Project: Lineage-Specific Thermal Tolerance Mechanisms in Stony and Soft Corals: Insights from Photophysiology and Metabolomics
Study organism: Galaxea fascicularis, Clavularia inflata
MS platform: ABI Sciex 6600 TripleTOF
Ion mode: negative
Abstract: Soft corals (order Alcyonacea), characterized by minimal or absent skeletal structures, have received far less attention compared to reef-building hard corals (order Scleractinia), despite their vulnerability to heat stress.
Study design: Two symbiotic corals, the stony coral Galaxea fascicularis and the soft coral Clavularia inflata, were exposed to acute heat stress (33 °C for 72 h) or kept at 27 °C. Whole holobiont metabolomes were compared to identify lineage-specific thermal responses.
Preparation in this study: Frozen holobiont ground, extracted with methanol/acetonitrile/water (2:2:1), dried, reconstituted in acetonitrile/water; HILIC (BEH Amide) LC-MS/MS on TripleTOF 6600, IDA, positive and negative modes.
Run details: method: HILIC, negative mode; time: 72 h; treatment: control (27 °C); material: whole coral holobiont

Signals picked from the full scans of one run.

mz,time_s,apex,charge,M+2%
873.3357,156,9.8e3,1,30
650.2035,156,9.4e3,-,-
1009.5183,156,5.7e3,-,-
641.1093,157,2.4e4,1,-
531.1636,157,2.1e4,1,20
701.1130,157,1.7e4,1,99
917.4980,157,1.3e4,1,-
671.1836,157,9.3e3,-,-
659.1494,157,8.3e3,-,-
660.1483,157,7.3e3,1,-
1031.1597,157,5.5e3,-,-
642.1469,157,4.3e3,-,-
734.1821,157,2.0e3,-,-
624.1797,157,1.6e3,-,-
577.2125,157,1.5e3,-,-
483.2689,158,2.5e4,1,-
912.2751,158,3.3e3,-,-
783.2059,158,1.9e3,-,-
563.1875,158,1.6e3,-,-
670.1949,158,1.6e4,-,-
732.4808,158,4.0e3,-,-
481.2540,159,1.7e4,-,-
895.5122,159,1.5e4,1,-
893.4998,159,5.7e3,-,-
397.1409,159,5.3e3,-,-
229.0646,159,5.0e3,-,-
992.5206,159,4.9e3,-,-
1023.5049,159,4.5e3,1,-
675.1359,159,4.1e3,-,-
142.9979,159,3.0e3,-,-
393.2210,159,1.8e3,-,-
326.2023,159,1.8e3,-,-
648.4570,160,1.8e4,1,-
627.2807,160,3.9e3,-,-
997.4910,160,2.4e3,-,-
347.1842,160,1.7e3,-,-
187.0241,160,1.7e3,-,-
1025.5162,160,2.0e4,1,42
337.1206,160,1.6e4,1,-
258.9204,160,1.4e4,-,-
871.5134,160,8.5e3,1,36
217.0277,160,7.7e3,-,-
981.4945,160,4.0e3,1,-
276.9308,160,3.8e3,-,-
623.1742,160,3.5e3,1,-
380.9043,160,3.1e3,-,-
1013.5371,160,2.5e3,-,-
646.4425,160,2.4e3,-,-
1009.5230,161,2.0e4,1,54
198.9532,161,1.5e4,-,-
144.8690,161,1.5e4,-,-
155.9102,161,1.5e4,1,87
146.8661,161,1.4e4,-,-
353.2312,161,6.3e3,1,-
312.9072,161,5.8e3,1,43
330.9172,161,4.4e3,-,-
182.9293,161,4.2e3,-,-
259.0145,161,4.1e3,-,-
300.0383,161,3.9e3,-,-
159.9046,161,3.7e3,-,-
302.9266,161,3.7e3,-,-
800.5319,161,2.9e3,1,-
869.4974,161,2.9e3,1,-
339.1789,161,2.8e3,-,-
175.0499,161,2.8e3,-,-
621.1727,161,2.7e3,-,-
332.9155,161,1.8e3,-,-
728.4933,161,1.8e3,-,-
180.9306,161,1.7e3,-,-
260.9174,161,1.7e3,-,-
1035.5386,161,1.6e3,-,-
393.2017,161,1.7e4,-,-
999.5021,161,1.3e4,1,48
257.9262,161,4.6e3,-,-
259.9206,161,2.8e3,-,-
228.0015,161,1.7e3,-,-
620.4230,162,2.6e4,1,-
135.0313,162,2.1e4,-,-
657.1359,162,1.8e4,1,74
1007.5089,162,6.4e3,1,-
650.4714,162,6.3e3,1,-
577.2377,162,4.5e3,-,-
673.1323,162,2.6e3,1,-
233.1529,162,2.5e3,-,-
252.9406,162,2.3e3,-,-
640.3706,162,2.3e3,-,-
998.4989,162,2.2e3,-,-
609.2260,162,1.8e3,-,-
722.5071,162,1.8e3,1,62
341.0637,162,1.7e3,-,-
413.0113,162,1.7e3,-,-
830.5841,163,1.8e4,1,-
700.4638,163,5.7e3,1,-
828.5681,163,4.6e3,1,-
910.6253,163,2.5e3,1,42
987.5283,163,2.2e3,1,-
463.9840,163,1.9e3,-,-
464.9824,163,1.8e3,-,-
642.3769,163,1.5e3,-,-
579.2495,163,3.4e3,1,-
716.4452,163,1.5e3,-,-
246.1369,164,9.9e3,1,36
985.5094,164,5.8e3,1,-
622.4375,164,3.7e3,1,-
282.1129,164,3.3e3,-,-
284.1100,164,2.1e3,-,-
345.2004,164,1.9e3,-,-
750.5384,164,1.7e3,-,-
707.2339,164,1.7e3,-,-
941.4833,164,1.6e3,-,-
780.5580,164,1.5e3,-,-
649.2030,165,2.9e4,1,91
802.5549,165,2.5e4,1,-
613.2299,165,1.1e4,1,53
653.1986,165,9.2e3,-,-
882.5947,165,8.1e3,1,51
467.2483,165,6.2e3,1,-
832.5937,165,6.0e3,1,17
553.5163,165,3.0e3,-,-
665.1800,165,2.2e3,-,-
772.1996,165,2.2e3,-,-
837.9999,165,1.9e3,-,-
148.0066,165,1.8e3,-,-
136.0336,165,1.6e3,-,-
377.2554,166,8.3e3,1,33
301.9818,166,3.0e3,-,-
575.2468,166,2.9e3,-,-
896.5733,166,1.9e3,-,-
159.0297,166,1.7e3,-,-
553.2652,166,1.2e4,1,-
303.1375,166,1.1e4,1,-
983.5074,166,9.2e3,1,-
454.0783,166,6.3e3,-,-
452.0796,166,6.3e3,-,-
592.3949,166,2.4e3,-,-
300.9937,166,2.4e3,-,-
767.3999,166,2.1e3,1,-
804.5619,167,6.0e3,1,17
148.8628,167,5.4e3,-,-
197.9580,167,4.3e3,-,-
669.1823,167,3.9e3,1,-
1149.5989,167,3.2e3,1,52
197.0921,167,2.7e3,-,-
692.1279,167,2.4e3,-,-
767.3942,167,2.3e3,1,-
694.1284,167,2.0e3,-,-
154.9330,167,1.8e3,-,-
300.0681,167,1.8e3,-,-
199.9533,167,1.6e3,-,-
715.4477,167,1.6e3,-,-
359.0708,167,1.5e3,-,-
242.9598,167,1.5e3,-,-
677.1361,168,3.4e3,-,-
262.0386,168,2.3e3,-,-
716.1718,168,1.9e3,-,-
637.1535,168,1.6e3,-,-
718.1672,168,1.6e3,-,-
576.2117,168,1.6e3,-,-
527.2497,168,2.9e4,1,-
236.0919,168,7.0e3,1,-
434.3002,168,5.5e3,-,-
774.5231,168,3.6e3,1,-
462.9866,168,3.1e3,-,-
774.3290,168,2.9e3,1,-
398.1934,168,2.3e3,1,-
470.2763,168,2.3e3,-,-
460.9891,168,2.0e3,-,-
490.4863,168,1.6e3,-,-
178.9781,168,1.6e3,-,-
621.1726,168,1.5e3,-,-
702.4543,169,1.0e4,1,17
628.4167,169,6.2e3,1,-
321.0929,169,4.5e3,-,-
376.1307,169,3.9e3,-,-
738.3588,169,3.4e3,-,-
682.2114,169,2.9e3,1,45
790.3065,169,2.7e3,1,42
772.3322,169,2.4e3,-,-
736.3677,169,2.3e3,-,-
152.9356,169,2.2e3,-,-
788.3090,169,2.2e3,1,-
1052.0095,169,1.7e3,-,-
945.5099,169,1.6e3,-,-
642.3872,170,1.7e3,-,-
689.1242,170,2.9e3,1,-
517.9869,170,1.8e3,-,-
382.4837,170,1.5e3,-,-
411.9810,170,1.5e3,-,-
436.0833,170,1.5e3,-,-
698.5186,171,8.9e3,1,14
639.2412,172,5.1e3,1,-
441.3042,172,3.0e3,-,-
992.5542,172,1.3e4,1,-
755.4845,172,1.3e4,1,53
440.1788,172,1.9e3,-,-
409.9834,173,3.5e3,-,-
181.0606,173,2.3e3,-,-
738.4215,174,2.3e4,1,52
505.3366,174,1.3e4,1,-
601.2544,174,1.9e3,-,-
762.4649,174,1.8e3,-,-
710.3911,174,6.6e3,1,-
695.1275,174,3.0e3,-,-
503.3200,174,3.0e3,-,-
683.1930,174,3.0e3,-,-
766.1870,174,2.5e3,-,-
713.4028,174,2.1e3,-,-
764.1907,174,2.1e3,-,-
838.3716,174,1.6e3,-,-
393.1101,175,4.2e3,-,-
459.2613,175,2.1e3,-,-
566.3787,175,1.7e3,-,-
706.2300,176,1.7e4,1,96
716.4372,176,1.4e4,1,30
632.3066,176,1.4e4,1,84
606.3230,176,1.3e4,-,-
714.4215,176,1.1e4,-,-
562.3017,176,7.3e3,1,32
710.2261,176,5.5e3,1,44
608.3262,176,4.8e3,-,-
718.3143,176,4.2e3,-,-
359.1250,176,3.2e3,-,-
670.2608,176,2.6e3,1,-
636.3031,176,2.4e3,-,-
586.2539,176,2.3e3,-,-
335.1586,176,2.1e3,-,-
616.1769,176,1.5e3,-,-
266.1014,176,2.8e4,-,-
577.2954,176,2.5e4,-,-
1157.6935,176,2.1e4,1,63
654.2880,176,1.8e4,1,80
594.4330,176,1.2e4,1,-
501.2795,176,1.1e4,1,-
374.1722,176,8.8e3,-,-
327.2300,176,7.3e3,-,-
280.1173,176,5.8e3,-,-
696.2465,176,5.2e3,-,-
222.0755,176,4.3e3,-,-
623.3544,176,3.9e3,-,-
640.2620,176,3.4e3,1,74
994.5321,176,3.2e3,1,-
537.2605,176,2.5e3,-,-
1194.6789,176,2.3e3,-,-
642.4995,176,2.3e3,-,-
1025.6733,177,2.6e4,1,21
477.3049,177,2.0e4,-,-
1045.5171,177,1.9e4,1,90
669.4907,177,1.8e4,1,-
501.2826,177,1.5e4,1,-
765.4281,177,7.3e3,1,-
642.4221,177,7.3e3,-,-
769.3977,177,6.4e3,1,25
457.2973,177,6.1e3,-,-
1081.4914,177,5.4e3,-,-
540.3171,177,5.3e3,-,-
316.1644,177,5.0e3,-,-
319.0034,177,4.4e3,-,-
1084.4945,177,4.2e3,1,-
203.0489,177,3.0e3,-,-
535.2785,177,2.9e3,-,-
457.2567,177,2.6e3,-,-
580.3046,177,2.6e3,-,-
399.0979,177,2.5e3,-,-
997.6413,177,2.5e3,1,-
618.1802,177,2.1e3,-,-
588.2599,177,1.9e3,-,-
196.0605,177,1.8e3,-,-
317.0301,177,1.7e3,-,-
749.4060,177,1.6e3,-,-
1041.5084,177,1.6e3,-,-
941.4837,177,1.5e3,-,-
655.4769,178,2.8e4,1,-
325.1994,178,1.1e4,-,-
653.3691,178,3.7e3,-,-
759.3206,178,1.7e4,-,-
243.1693,178,1.5e4,-,-
258.0607,178,1.1e4,-,-
214.0710,178,1.0e4,-,-
767.3937,178,1.0e4,-,-
941.6038,178,9.3e3,1,-
138.0551,178,9.3e3,-,-
182.0446,178,5.2e3,-,-
655.3995,178,4.2e3,1,-
716.4533,178,3.7e3,-,-
381.1893,178,3.2e3,-,-
584.3329,178,3.0e3,-,-
975.4856,178,2.8e3,-,-
502.3705,178,2.7e3,-,-
664.2422,178,2.7e3,-,-
301.9784,178,2.6e3,-,-
867.5285,178,1.6e3,-,-
520.3238,179,1.6e4,1,-
594.3605,179,6.6e3,-,-
871.5636,179,6.5e3,1,-
478.3228,179,6.1e3,-,-
1180.7562,179,4.9e3,1,67
576.2799,179,4.4e3,-,-
869.5507,179,3.6e3,-,-
1122.8100,179,3.4e3,1,-
508.2338,179,3.4e3,-,-
971.5211,179,3.1e3,-,-
907.5287,179,3.1e3,-,-
999.6554,179,2.5e3,-,-
666.2344,179,2.3e3,-,-
909.5444,179,2.1e4,1,-
1007.4915,179,1.5e4,1,83
354.1651,179,9.7e3,-,-
534.2724,179,6.7e3,-,-
614.3876,179,6.7e3,1,33
195.9749,179,4.8e3,-,-
841.5166,179,4.6e3,-,-
427.2884,179,4.6e3,-,-
409.9840,179,4.4e3,-,-
643.4757,179,4.2e3,1,-
354.9838,179,4.2e3,-,-
142.9721,179,3.5e3,-,-
536.2674,179,3.4e3,-,-
355.9828,179,3.0e3,-,-
140.9750,179,2.8e3,-,-
303.9777,179,2.8e3,-,-
515.9882,179,2.6e3,-,-
407.9883,179,2.5e3,-,-
517.9873,179,2.0e3,-,-
489.4871,179,1.9e3,-,-
411.9824,179,1.9e3,-,-
385.2195,179,1.5e3,-,-
516.3151,180,2.8e4,1,-
929.6313,180,2.1e4,1,-
881.5121,180,1.4e4,1,-
512.2006,180,1.3e4,-,-
927.6127,180,1.1e4,1,-
987.5754,180,1.0e4,1,-
462.8388,180,8.4e3,1,-
843.5310,180,5.7e3,-,-
529.3061,180,5.3e3,-,-
356.9806,180,4.9e3,-,-
193.9774,180,3.7e3,-,-
538.2415,180,2.4e3,-,-
578.2056,180,1.9e3,-,-
476.3090,180,1.9e3,-,-
885.5442,181,2.8e4,1,-
522.2649,181,2.0e4,1,37
562.2291,181,1.6e4,1,-
574.2106,181,1.6e4,1,66
959.5429,181,1.3e4,1,61
883.5325,181,1.2e4,1,-
600.3763,181,9.7e3,1,30
548.3220,181,8.2e3,-,-
1083.4949,181,6.1e3,-,-
629.4625,181,4.8e3,-,-
1082.4959,181,3.9e3,-,-
359.1261,181,3.5e3,-,-
554.2968,181,2.9e3,-,-
986.5632,181,2.0e3,-,-
148.0068,181,2.0e3,-,-
556.2187,181,2.6e4,1,-
223.0716,181,1.4e4,-,-
987.6707,181,1.3e4,1,-
577.2956,181,1.1e4,-,-
404.1837,181,9.3e3,-,-
369.2257,181,9.3e3,-,-
293.1129,181,8.4e3,-,-
855.4947,181,8.2e3,1,-
381.0420,181,7.0e3,-,-
1043.5060,181,6.7e3,-,-
520.2511,181,6.4e3,-,-
1057.4705,181,6.1e3,1,-
355.1729,181,5.7e3,-,-
572.1944,181,5.4e3,-,-
772.3024,181,4.8e3,-,-
244.0368,181,4.3e3,-,-
460.8276,181,3.4e3,-,-
822.5608,181,3.2e3,-,-
1033.4815,181,2.8e3,-,-
624.2244,181,2.5e3,1,-
200.0390,181,2.1e3,-,-
1017.4870,182,2.5e4,1,92
474.3407,182,1.7e4,1,-
899.5828,182,1.5e4,1,-
460.2789,182,1.5e4,1,-
518.3160,182,1.2e4,-,-
1055.4608,182,9.8e3,-,-
454.1616,182,9.7e3,1,-
654.2495,182,9.0e3,-,-
1053.4509,182,8.7e3,1,-
824.5737,182,7.7e3,1,-
536.3681,182,7.1e3,-,-
606.3239,182,6.1e3,1,-
652.2487,182,5.4e3,-,-
329.1232,182,5.4e3,-,-
985.6598,182,5.1e3,-,-
137.0347,182,4.7e3,-,-
656.2443,182,3.6e3,-,-
535.2013,182,3.6e3,-,-
626.2176,182,3.3e3,-,-
796.5412,182,3.2e3,-,-
339.1427,182,2.9e3,-,-
93.0453,182,2.1e3,-,-
397.1834,182,2.0e3,-,-
546.1785,183,2.8e4,1,65
